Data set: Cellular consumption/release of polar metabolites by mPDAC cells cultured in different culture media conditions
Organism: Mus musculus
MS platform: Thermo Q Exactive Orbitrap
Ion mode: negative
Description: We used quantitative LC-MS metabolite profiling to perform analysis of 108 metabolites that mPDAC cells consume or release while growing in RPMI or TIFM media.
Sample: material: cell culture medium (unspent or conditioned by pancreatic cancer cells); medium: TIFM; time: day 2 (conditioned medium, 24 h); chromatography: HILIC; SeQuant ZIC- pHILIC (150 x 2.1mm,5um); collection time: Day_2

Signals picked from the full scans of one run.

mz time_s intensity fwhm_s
96.984 545 2.5e5 7
336.901 545 2.1e5 13
96.957 545 1.8e5 13
210.844 545 1.3e5 17
208.847 545 9.3e4 14
118.953 545 9.0e4 18
865.180 545 8.2e4 14
685.195 545 7.0e4 12
89.206 545 5.1e4 18
119.947 545 4.4e4 8
98.958 546 1.6e5 18
390.889 546 1.5e5 16
234.933 546 1.1e5 12
350.364 546 7.4e4 13
88.005 546 6.2e4 30
440.875 546 6.1e4 12
85.170 546 5.4e4 7
152.924 546 5.4e4 17
260.920 546 5.3e4 8
104.413 546 4.9e4 20
245.159 546 4.7e4 19
115.603 546 4.3e4 21
242.963 546 3.8e4 16
74.531 546 3.4e4 7
98.963 547 1.7e5 12
254.941 547 1.5e5 12
136.864 547 9.2e4 24
753.675 547 9.2e4 20
98.956 547 8.4e4 14
98.960 547 8.1e4 18
271.320 547 7.5e4 13
212.841 547 6.9e4 17
523.383 547 6.2e4 12
132.901 547 6.0e4 14
221.007 547 5.3e4 24
145.052 547 4.9e4 13
152.888 547 4.5e4 27
98.791 547 4.2e4 12
169.819 547 4.1e4 21
150.205 547 3.8e4 17
85.177 547 3.2e4 18
248.056 547 2.9e4 8
70.947 548 2.5e5 11
276.934 548 2.4e5 13
251.947 548 1.2e5 7
159.471 548 1.2e5 14
74.941 548 9.8e4 11
334.915 548 8.7e4 15
253.943 548 8.2e4 6
157.909 548 7.9e4 7
275.937 548 7.4e4 10
257.927 548 6.3e4 13
350.359 548 6.0e4 23
92.471 548 5.4e4 23
165.042 548 5.3e4 8
197.527 548 5.1e4 23
259.923 548 5.0e4 6
395.753 548 4.4e4 18
192.246 548 4.3e4 12
356.918 548 4.2e4 10
166.979 548 4.1e4 13
115.004 548 4.0e4 22
82.637 548 4.0e4 24
158.589 548 3.5e4 29
168.753 548 3.4e4 18
119.987 550 2.4e5 14
134.866 550 2.3e5 26
132.887 550 2.3e5 12
150.888 550 1.9e5 15
637.880 550 1.2e5 23
270.800 550 1.1e5 14
246.059 550 1.0e5 13
434.896 550 9.6e4 12
121.034 550 9.3e4 7
340.896 550 8.9e4 12
121.984 550 8.7e4 13
523.371 550 8.4e4 14
380.908 550 8.3e4 6
266.806 550 8.1e4 14
260.966 550 7.8e4 12
206.173 550 7.8e4 12
335.905 550 7.2e4 11
216.296 550 7.1e4 20
250.850 550 6.5e4 13
137.999 550 5.6e4 8
237.871 550 5.2e4 13
85.181 550 5.2e4 15
277.934 550 4.8e4 11
232.614 550 4.7e4 24
312.354 550 4.6e4 12
74.199 550 4.1e4 21
159.474 551 1.6e5 15
160.843 551 1.5e5 15
268.803 551 1.4e5 15
333.918 551 1.3e5 15
334.991 551 1.0e5 7
197.960 551 8.6e4 20
159.532 551 7.9e4 17
154.882 551 7.7e4 14
414.879 551 7.2e4 12
